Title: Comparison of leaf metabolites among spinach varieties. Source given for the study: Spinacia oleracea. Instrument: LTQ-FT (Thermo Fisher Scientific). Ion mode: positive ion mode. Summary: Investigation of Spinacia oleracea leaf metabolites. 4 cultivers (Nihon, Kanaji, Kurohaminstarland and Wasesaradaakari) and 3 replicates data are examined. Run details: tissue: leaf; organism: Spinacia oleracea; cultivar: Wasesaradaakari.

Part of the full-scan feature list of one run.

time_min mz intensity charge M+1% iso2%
25.81 627.400 2.1e4 - - -
25.84 1029.262 2.3e4 - - -
25.84 391.284 9.4e3 - - -
25.84 1123.676 8.6e3 - - -
25.84 1103.701 7.6e3 - - -
25.84 347.076 6.1e3 - - -
25.88 235.182 1.6e4 - - -
25.88 626.827 1.2e4 - - -
25.88 609.300 8.2e3 - - -
25.88 540.933 4.9e3 - - -
25.91 731.799 3.5e4 - - -
25.91 142.097 2.4e4 - - -
25.91 810.398 1.6e4 - - -
25.91 548.976 1.3e4 - - -
25.91 304.641 6.5e3 - - -
25.91 117.590 4.4e3 - - -
25.94 765.264 1.3e4 - - -
25.98 731.130 2.8e4 - - -
25.98 469.353 1.7e4 - - -
25.98 609.264 1.4e4 - - -
26.02 627.257 4.1e4 - - -
26.02 394.341 1.2e4 - - -
26.05 627.114 4.2e4 - - -
26.05 266.233 3.3e4 - - -
26.05 811.919 2.4e4 - - -
26.05 236.184 2.2e4 - - -
26.05 1029.096 1.8e4 2 105 -
26.09 1028.928 2.6e4 - - -
26.09 763.282 1.5e4 - - -
26.12 626.970 3.3e4 - - -
26.12 1110.571 2.1e4 - - -
26.12 1234.714 1.5e4 - - -
26.15 236.184 3.2e4 - - -
26.15 912.515 2.2e4 - - -
26.15 548.725 1.4e4 - - -
26.20 1110.282 2.3e4 - - -
26.20 1119.725 1.8e4 - - -
26.24 1110.712 2.0e4 - - -
26.24 611.287 2.0e4 - - -
26.24 1029.762 1.6e4 - - -
26.24 912.082 1.4e4 - - -
26.27 1029.429 2.3e4 - - -
26.27 541.281 2.2e4 - - -
26.31 142.097 2.7e4 - - -
26.31 731.434 6.5e3 - - -
26.34 863.330 1.9e4 - - -
26.34 376.043 1.8e4 - - -
26.34 609.264 1.6e4 - - -
26.34 810.433 1.5e4 - - -
26.34 394.333 1.3e4 - - -
26.34 188.019 9.0e3 - - -
26.38 912.658 1.7e4 - - -
26.43 609.145 2.4e4 - - -
26.43 811.406 2.3e4 - - -
26.43 1119.521 1.8e4 - - -
26.43 1109.995 1.4e4 - - -
26.47 266.232 4.3e4 - - -
26.50 207.159 2.0e4 - - -
26.50 238.201 7.6e3 - - -
26.54 1133.536 2.6e4 - - -
26.54 971.372 2.2e4 - - -
26.54 1110.427 1.6e4 - - -
26.54 539.625 1.3e4 - - -
26.54 610.268 6.3e3 - - -
26.57 224.186 3.8e4 - - -
26.57 1110.140 1.7e4 - - -
26.57 376.032 1.4e4 - - -
26.57 609.300 8.9e3 - - -
26.62 863.441 2.1e4 - - -
26.62 810.378 1.5e4 - - -
26.62 971.624 1.4e4 - - -
26.66 198.185 1.1e4 - - -
26.66 382.029 8.5e3 - - -
26.73 777.098 3.9e4 - - -
26.73 1385.644 3.5e4 - - -
26.73 142.097 2.9e4 - - -
26.73 863.219 1.6e4 - - -
26.73 1495.697 1.5e4 - - -
26.77 1089.511 4.6e4 - - -
26.80 376.042 1.8e4 - - -
26.80 971.246 1.6e4 - - -
26.80 777.497 1.5e4 - - -
26.80 249.206 1.5e4 - - -
26.86 706.999 3.2e4 - - -
26.86 1004.469 2.8e4 - - -
26.86 825.353 1.5e4 - - -
26.89 706.362 4.3e4 - - -
26.89 776.998 3.6e4 - - -
26.89 825.426 3.5e4 1 58 -
26.89 707.268 3.3e4 - - -
26.89 957.468 2.9e4 - - -
26.89 661.358 1.8e4 - - -
26.89 707.183 9.3e3 - - -
26.93 777.298 3.3e4 - - -
26.93 647.582 3.1e4 - - -
26.93 776.897 2.3e4 2 92 -
26.93 971.121 2.1e4 - - -
26.96 970.869 1.5e4 - - -
26.96 391.284 8.6e3 - - -
26.99 706.817 3.3e4 - - -
26.99 379.038 3.2e4 - - -
26.99 521.114 3.0e4 - - -
26.99 540.066 2.9e4 - - -
26.99 776.797 1.8e4 - - -
26.99 173.699 1.7e4 - - -
26.99 589.476 1.5e4 - - -
26.99 173.696 9.9e3 - - -
27.01 260.542 4.4e4 2 23 -
27.01 142.097 2.7e4 - - -
27.01 598.077 2.6e4 - - -
27.01 598.000 2.6e4 - - -
27.01 521.053 1.2e4 - - -
27.04 260.550 4.2e4 - - -
27.04 260.548 4.2e4 - - -
27.04 260.544 4.0e4 2 25 -
27.04 706.909 3.6e4 - - -
27.04 647.666 3.6e4 - - -
27.04 647.917 3.5e4 - - -
27.04 236.184 3.2e4 - - -
27.04 647.833 2.4e4 - - -
27.04 706.270 2.0e4 - - -
27.04 394.325 1.2e4 - - -
27.04 173.698 1.1e4 - - -
27.04 239.212 7.7e3 - - -
27.09 777.199 3.3e4 - - -
27.09 376.043 2.6e4 1 23 -
27.09 597.923 1.9e4 - - -
27.09 1041.234 1.3e4 - - -
27.12 540.568 2.1e4 - - -
27.12 249.206 1.8e4 - - -
27.12 1129.368 1.5e4 - - -
27.12 541.281 1.0e4 - - -
27.15 707.469 2.2e4 - - -
27.15 380.023 9.4e3 - - -
27.17 785.631 2.5e4 - - -
27.17 362.076 1.4e4 - - -
27.20 811.419 4.5e4 - - -
27.20 663.373 2.8e4 - - -
27.20 970.995 2.0e4 - - -
27.23 957.469 3.6e4 1 55 -
27.23 643.063 3.1e4 - - -
27.23 642.881 2.8e4 - - -
27.23 795.415 2.6e4 - - -
27.23 706.867 2.2e4 - - -
27.23 609.264 1.5e4 - - -
27.26 707.068 4.5e4 - - -
27.26 707.168 4.0e4 - - -
27.26 884.084 2.2e4 - - -
27.26 883.834 1.8e4 - - -
27.31 377.035 6.5e3 - - -
27.34 1236.070 3.9e4 1 52 -
27.34 1235.496 3.2e4 1 60 -
27.34 378.031 2.4e4 - - -
27.34 785.408 1.7e4 - - -
27.34 811.388 7.3e3 - - -
27.37 680.372 3.9e4 - - -
27.37 637.261 3.0e4 2 56 -
27.37 658.276 2.5e4 - - -
27.37 883.459 1.8e4 - - -
27.37 649.786 1.7e4 2 69 -
27.37 394.331 1.4e4 - - -
27.37 1254.542 1.4e4 2 150 -
27.37 679.342 1.0e4 - - -
27.37 707.000 9.4e3 - - -
27.41 642.972 3.3e4 - - -
27.41 706.968 3.2e4 2 56 -
27.41 1254.604 2.4e4 - - -
27.41 589.558 2.2e4 - - -
27.41 643.153 1.4e4 - - -
27.44 883.709 3.2e4 - - -
27.44 707.369 2.7e4 - - -
27.44 785.519 2.0e4 3 88 -
27.47 1009.809 2.3e4 - - -
27.47 810.399 1.4e4 - - -
27.47 541.281 1.2e4 - - -
27.47 610.268 6.1e3 - - -
27.50 943.489 2.8e4 - - -
27.50 785.742 1.9e4 - - -
27.50 612.208 1.4e4 - - -
27.50 207.159 7.4e3 - - -
27.50 236.180 5.6e3 - - -
27.55 661.357 1.5e4 - - -
27.55 1009.523 1.3e4 - - -
27.55 706.636 1.3e4 - - -
27.59 825.427 4.6e4 1 50 -
27.59 612.266 3.0e4 - - -
27.62 883.584 2.8e4 - - -
27.62 1009.667 2.5e4 - - -
27.66 1009.952 2.1e4 - - -
27.69 649.394 3.7e4 1 47 -
27.69 785.407 2.2e4 - - -
27.73 198.185 1.4e4 - - -
27.78 1002.396 1.4e4 - - -
27.78 382.029 9.7e3 - - -
27.81 266.232 3.6e4 - - -
27.81 532.704 2.9e4 - - -
27.84 391.284 7.3e3 - - -
27.87 142.097 2.9e4 - - -
27.90 224.185 1.9e4 - - -
27.96 267.551 2.2e4 - - -
